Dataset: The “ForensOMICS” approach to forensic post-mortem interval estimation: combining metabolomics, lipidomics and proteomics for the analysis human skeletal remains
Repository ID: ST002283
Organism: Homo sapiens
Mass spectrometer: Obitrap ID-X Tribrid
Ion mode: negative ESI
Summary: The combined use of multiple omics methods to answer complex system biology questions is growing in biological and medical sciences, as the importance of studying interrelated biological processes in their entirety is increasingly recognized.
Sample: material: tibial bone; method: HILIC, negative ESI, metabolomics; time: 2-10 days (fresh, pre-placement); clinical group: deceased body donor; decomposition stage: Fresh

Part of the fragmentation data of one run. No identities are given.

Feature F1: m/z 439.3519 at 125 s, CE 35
143.8996:88 147.8318:82 209.0516:92 238.1967:80 250.8885:79 295.2271:94 310.1164:100

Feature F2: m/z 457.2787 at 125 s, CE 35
149.0488:47 163.8503:45 271.2253:96 309.3675:60 321.2099:77 352.3380:59 382.6892:52 411.2411:100

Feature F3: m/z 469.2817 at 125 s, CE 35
95.0038:5 96.9594:10 112.9850:21 117.0886:4 119.0308:4 125.0965:7 133.8624:5 157.1222:5 158.9749:9 187.0965:11 205.1047:5 225.1847:18 243.1223:6 261.1343:5 315.0616:7 333.0719:15 423.1208:10 469.2821:100

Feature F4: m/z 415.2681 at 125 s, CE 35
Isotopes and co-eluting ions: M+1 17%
82.8687:88 95.9899:100 116.1160:92 118.9548:76 127.0560:91 127.8598:79 350.8772:91

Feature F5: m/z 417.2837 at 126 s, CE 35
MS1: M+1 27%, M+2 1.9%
134.0047:61 204.8459:72 209.8030:61 216.9835:57 220.2373:63 244.1341:53 271.7424:65 289.0522:100 298.2911:61

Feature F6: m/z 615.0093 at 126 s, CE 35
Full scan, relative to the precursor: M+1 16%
104.9987:100 111.0722:3 126.0531:3 147.2365:3 152.5313:3 173.4034:15

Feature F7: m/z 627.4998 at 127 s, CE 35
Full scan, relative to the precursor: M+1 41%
106.9593:2 202.8073:2 251.2364:3 277.2160:3 287.7647:2 295.2264:100 297.2426:3 315.1093:2 380.8362:2

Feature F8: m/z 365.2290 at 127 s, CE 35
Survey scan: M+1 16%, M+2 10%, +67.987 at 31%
106.9765:4 153.9301:4 255.2314:9 289.2148:4 295.0535:4 297.2421:100 365.2288:26

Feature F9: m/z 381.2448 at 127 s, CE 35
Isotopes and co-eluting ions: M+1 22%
130.9222:4 141.0452:4 160.9855:3 168.9857:3 214.2240:4 253.0898:4 295.2264:5 297.2416:12 364.1441:4 381.2449:100

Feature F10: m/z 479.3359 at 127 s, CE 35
72.0180:97 191.8124:97 223.8650:88 245.7233:85 248.1210:86 258.0569:99 287.1784:90 303.9515:100 422.4308:95

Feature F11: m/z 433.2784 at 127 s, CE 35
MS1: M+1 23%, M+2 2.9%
112.9848:20 140.8691:13 145.1373:12 149.0087:32 165.0400:90 177.1967:11 197.8361:12 233.8847:11 245.8071:12 252.9687:11 295.2266:67 297.2421:96 365.2290:100

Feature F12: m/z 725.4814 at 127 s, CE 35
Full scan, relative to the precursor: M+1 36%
125.0975:18 164.0322:7 225.1130:10 255.2337:17 293.2132:17 295.2275:14 372.8894:7 407.2765:6 555.3908:8 681.4953:8 690.3636:6 702.4086:6 725.4872:100

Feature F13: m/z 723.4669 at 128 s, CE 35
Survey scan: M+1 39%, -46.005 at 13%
96.0561:29 106.8937:23 114.0686:25 125.0972:30 130.1486:28 163.0077:24 201.0435:24 213.1669:26 255.2331:43 319.2304:63 527.8691:26 689.8753:26 723.4727:100

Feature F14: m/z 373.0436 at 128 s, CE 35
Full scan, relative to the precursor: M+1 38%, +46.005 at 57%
110.0780:49 168.8433:48 258.0884:61 357.0120:100

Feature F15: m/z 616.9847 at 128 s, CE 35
84.9901:30 330.7202:6 375.2380:18 455.6947:6 462.2862:13 474.8374:7 480.2954:100 481.2976:25 570.3448:48 571.3473:19 573.9724:9 591.1553:7

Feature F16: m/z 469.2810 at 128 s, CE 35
95.0354:17 97.0656:18 106.9277:18 112.9849:75 125.0965:37 151.9674:20 209.0968:15 248.9584:21 253.2163:21 285.1255:15 333.0724:45 356.9432:16 409.7081:16 413.8842:17 423.1214:44 431.3274:16 469.2812:100

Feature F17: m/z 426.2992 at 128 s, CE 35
79.9301:52 87.9254:47 111.0366:49 164.0710:64 164.8036:60 206.8871:52 426.2989:100

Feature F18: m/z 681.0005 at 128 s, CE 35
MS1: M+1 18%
84.9900:100 92.9776:2 157.0620:3 170.9899:23 188.9289:3 190.9368:3 198.7774:2 290.6915:3 354.0110:3 360.9455:3

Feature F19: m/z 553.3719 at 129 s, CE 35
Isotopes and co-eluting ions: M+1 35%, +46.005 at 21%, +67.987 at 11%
77.0170:5 94.9107:5 151.1121:6 158.9742:13 179.1066:9 197.1173:28 225.0057:9 245.2136:5 255.2318:38 281.2466:10 295.2274:9 296.2286:8 460.2271:6 461.3230:5 505.3254:5 553.3730:100

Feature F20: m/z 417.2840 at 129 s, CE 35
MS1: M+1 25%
104.9393:25 106.9451:30 121.1066:24 181.9112:31 281.2472:100

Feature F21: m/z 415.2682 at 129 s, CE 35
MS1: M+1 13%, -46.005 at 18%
77.0540:40 89.9611:40 102.0556:100 192.1561:47 196.1306:41 295.2260:64 315.8519:45 321.0734:39

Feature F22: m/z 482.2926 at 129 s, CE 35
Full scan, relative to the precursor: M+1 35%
82.9044:5 94.1227:4 123.0807:8 127.8675:5 151.0757:31 152.0790:14 233.0758:5 270.1067:5 295.2256:8 297.2419:100 420.3546:22 438.3636:12 457.4326:5

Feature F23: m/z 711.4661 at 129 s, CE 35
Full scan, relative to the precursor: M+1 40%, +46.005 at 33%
125.0974:19 183.2329:11 255.2330:13 519.1942:9 711.4705:100

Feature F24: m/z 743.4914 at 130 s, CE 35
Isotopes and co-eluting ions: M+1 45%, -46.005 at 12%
118.0233:4 140.8277:5 157.9335:6 161.9132:6 171.1021:8 185.1166:6 209.1168:8 293.2105:8 295.2263:15 297.2417:100 300.1219:7 470.4764:9 474.3906:8 544.1312:7 599.8005:7 671.8948:8 743.4988:11

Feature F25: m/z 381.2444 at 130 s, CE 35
87.8649:12 88.0832:11 118.9060:13 157.1434:11 227.0163:12 293.2290:15 297.2406:13 342.9310:12 381.2451:100

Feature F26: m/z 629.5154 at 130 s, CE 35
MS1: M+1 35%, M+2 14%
131.8542:3 158.9744:3 212.8012:2 214.8762:2 251.2367:5 255.0035:3 268.7123:3 295.2271:6 296.2299:3 297.2420:100 315.2536:2 337.2840:2 379.1775:3

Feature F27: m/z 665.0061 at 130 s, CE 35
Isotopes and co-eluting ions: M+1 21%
84.9901:100 87.0082:94 190.0482:32 191.0079:41 232.2719:32 319.1177:34 540.3334:39

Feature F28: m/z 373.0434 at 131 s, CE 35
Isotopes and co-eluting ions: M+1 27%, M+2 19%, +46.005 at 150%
91.0215:24 93.9616:12 110.0168:13 119.9735:13 146.9606:14 225.0061:33 237.1845:15 256.9818:16 272.3139:14 293.1060:13 357.0120:100 358.9915:23 373.0424:28

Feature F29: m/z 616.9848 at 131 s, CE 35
84.9901:51 126.0876:7 147.8577:7 153.0645:8 170.9896:13 375.2375:17 389.2735:8 462.2843:16 480.2956:100 481.2976:46 552.3348:14 570.3452:70 571.3472:27

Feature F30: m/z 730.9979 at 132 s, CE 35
99.9008:11 100.9335:24 106.9258:14 129.8972:12 134.9877:100 158.8818:15 160.8340:15 181.0065:13 220.9875:18 297.2430:17 298.2469:19 412.8852:15 450.4587:12 462.2877:53 552.3387:42 594.3863:34 684.4380:37

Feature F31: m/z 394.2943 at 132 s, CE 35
73.3267:19 82.4861:21 86.3498:20 105.2361:18 107.7005:24 112.6766:19 116.7505:18 173.4007:59 173.4102:100

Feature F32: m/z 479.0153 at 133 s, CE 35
101.0389:52 120.1274:68 152.0975:51 174.8478:67 225.0256:60 241.9087:53 269.7881:57 390.0244:63 435.3477:74 435.3811:100 435.4693:61

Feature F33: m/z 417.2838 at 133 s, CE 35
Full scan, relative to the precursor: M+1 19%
84.0084:39 85.1113:24 116.0286:23 160.0822:20 281.2471:100 390.1213:26

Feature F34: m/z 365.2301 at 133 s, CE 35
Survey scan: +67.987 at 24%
96.9597:21 213.0498:11 297.2420:48 297.2596:11 299.2301:12 360.3935:11 365.2344:100

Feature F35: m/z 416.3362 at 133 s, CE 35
84.0084:100 85.0481:22 167.8790:21 207.1595:25 233.2245:27 276.2010:25

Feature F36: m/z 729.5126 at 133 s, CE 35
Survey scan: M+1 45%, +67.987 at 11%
88.9984:9 193.0723:9 237.0929:9 297.2440:100 329.2336:21 397.0376:10 453.3258:9 614.1353:10

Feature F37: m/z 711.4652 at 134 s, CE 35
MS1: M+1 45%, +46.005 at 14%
125.0971:17 165.9841:14 189.0991:12 281.2490:26 282.8132:12 298.7191:13 375.7943:16 377.7109:12 379.2697:14 420.3024:14 525.3852:16 647.3383:17 711.4723:100

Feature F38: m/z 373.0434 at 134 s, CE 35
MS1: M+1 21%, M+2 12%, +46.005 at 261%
91.0215:37 106.9373:21 106.9447:26 174.9551:29 208.9034:28 212.8766:27 217.2691:23 231.9436:26 288.1971:25 357.0124:100 358.9917:33

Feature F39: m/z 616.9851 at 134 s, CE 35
84.9902:9 105.9473:6 207.7939:7 375.2381:14 390.7751:6 410.8933:5 447.8329:7 462.2840:13 480.2956:100 481.2982:28 570.3450:52 571.3470:18

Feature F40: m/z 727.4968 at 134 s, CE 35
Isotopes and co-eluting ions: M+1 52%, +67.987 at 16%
99.8685:14 106.9447:15 110.9123:13 112.9859:25 116.9622:16 155.1078:16 195.8044:16 209.1181:19 213.8599:13 255.2333:20 293.2120:20 295.2282:100 297.2444:47 323.8083:14 379.9952:14 481.0077:16 485.1872:17 727.5004:75

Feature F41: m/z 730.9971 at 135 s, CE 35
100.9336:11 106.9125:8 134.9876:100 218.9387:7 220.9875:15 297.2427:16 298.2459:16 370.0415:6 378.7697:6 462.2876:28 497.1973:7 552.3398:17 584.3329:6 594.3853:18 622.9816:7 684.4353:19 718.1934:7

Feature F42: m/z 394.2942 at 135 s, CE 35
67.4033:12 97.6453:11 97.8108:12 97.9547:11 104.7606:11 129.1992:12 173.4088:100 224.4250:12 298.2805:13 367.0275:13

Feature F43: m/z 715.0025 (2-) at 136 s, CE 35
134.9866:40 143.9973:13 147.2881:22 147.2976:21 147.3064:46 147.3172:53 147.3260:24 147.3340:15 173.4078:100 203.9129:14 230.5309:15 325.8045:18 327.5660:17 380.3926:17 433.9939:17 571.5598:16 629.9205:17 1029.9003:16

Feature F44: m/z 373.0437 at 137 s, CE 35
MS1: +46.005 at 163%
107.0067:25 116.0875:23 122.8295:31 174.9547:34 235.8203:23 257.8401:23 266.9604:24 327.2887:100 357.0112:36

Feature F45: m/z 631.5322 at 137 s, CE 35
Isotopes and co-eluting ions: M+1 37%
100.9329:15 152.1844:11 182.1486:12 253.2527:14 271.1829:11 299.2577:100 360.8450:13 432.3622:14 444.3939:12

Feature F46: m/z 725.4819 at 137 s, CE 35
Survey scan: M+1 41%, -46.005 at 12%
111.0424:21 139.1789:27 148.0168:25 248.9449:24 255.2333:60 257.1539:25 281.2490:23 293.2118:27 295.2268:26 297.2436:29 505.9839:26 725.4915:100

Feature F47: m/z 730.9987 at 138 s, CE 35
83.0653:10 100.9333:11 106.8929:14 115.9208:11 134.9876:100 146.9056:9 158.9752:14 185.1973:10 247.1187:9 268.2076:10 293.0770:9 447.8951:12 462.2883:33 506.3701:9 552.3368:21 594.3849:19 625.6481:9 684.4371:36

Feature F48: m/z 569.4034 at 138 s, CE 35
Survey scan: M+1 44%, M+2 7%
169.1225:20 171.1020:15 195.8901:6 213.1123:7 231.1218:7 248.2216:5 267.8610:5 281.2472:44 287.1488:8 294.9550:5 305.1597:10 391.2325:100 406.8580:5 505.3187:6 523.3291:47 569.4033:100

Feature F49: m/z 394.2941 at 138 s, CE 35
72.0183:100 183.1517:88 185.9530:82 200.9147:98

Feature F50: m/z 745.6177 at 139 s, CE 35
95.0088:13 158.9741:21 179.9107:28 191.9440:22 297.2412:44 299.2571:100 343.7362:28 347.9529:27 376.7418:28 421.3422:26 592.4600:38

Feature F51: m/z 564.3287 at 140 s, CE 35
165.8422:18 242.9912:16 266.9512:20 279.2316:82 504.3083:100 541.1797:18

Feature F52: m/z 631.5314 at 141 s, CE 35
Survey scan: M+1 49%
132.8446:7 153.1262:7 253.2518:8 299.2574:100 582.6371:6

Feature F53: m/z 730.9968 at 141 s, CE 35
106.9842:18 134.9874:31 158.9755:21 200.7881:23 336.3913:22 343.1013:21 347.2181:21 462.2879:75 552.3387:71 594.3843:50 622.7985:20 684.4360:100

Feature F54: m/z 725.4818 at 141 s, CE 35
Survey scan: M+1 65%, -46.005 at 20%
102.9189:20 106.9690:22 111.0578:19 171.1025:29 235.8460:22 255.2332:59 255.3195:22 295.2279:39 297.2439:31 616.7004:26 725.4893:100

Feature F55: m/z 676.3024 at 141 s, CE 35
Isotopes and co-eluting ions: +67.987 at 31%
112.9850:100 169.1794:18 270.1512:17 330.7964:18 447.8681:19 533.7206:17 588.1430:16 613.6036:17 641.9371:19 653.2253:20

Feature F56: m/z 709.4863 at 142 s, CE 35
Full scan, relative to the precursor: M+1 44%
155.1079:18 171.1026:9 226.8573:7 281.2488:14 576.6647:6 709.4913:100

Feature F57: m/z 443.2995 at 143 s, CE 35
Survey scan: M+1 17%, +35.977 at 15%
69.0341:54 84.0934:26 102.9563:28 110.9749:30 113.0238:65 150.9110:25 209.0922:24 222.0241:23 227.1276:25 239.0223:23 250.8544:22 255.2315:100 273.1407:24 361.4185:24

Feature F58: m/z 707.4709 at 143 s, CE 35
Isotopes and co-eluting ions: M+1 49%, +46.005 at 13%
88.0724:10 101.9058:14 171.1026:13 221.0414:10 255.2325:19 269.2303:11 281.2495:15 425.9972:11 471.6871:11 507.1533:11 581.3250:11 642.6052:12 707.4775:100

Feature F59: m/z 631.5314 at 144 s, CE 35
180.8663:16 215.0983:18 253.2538:16 257.9052:14 299.2576:100 415.6508:17 486.4128:14 569.9221:16

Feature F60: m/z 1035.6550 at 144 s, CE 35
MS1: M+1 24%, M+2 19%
108.0137:11 112.9351:9 167.9897:11 215.9194:14 255.2311:89 276.0922:14 336.7648:12 350.0237:14 395.9521:13 409.1461:14 430.7368:14 480.3083:100 540.3292:16 582.9404:15 845.9986:15 883.4700:14 904.5803:16
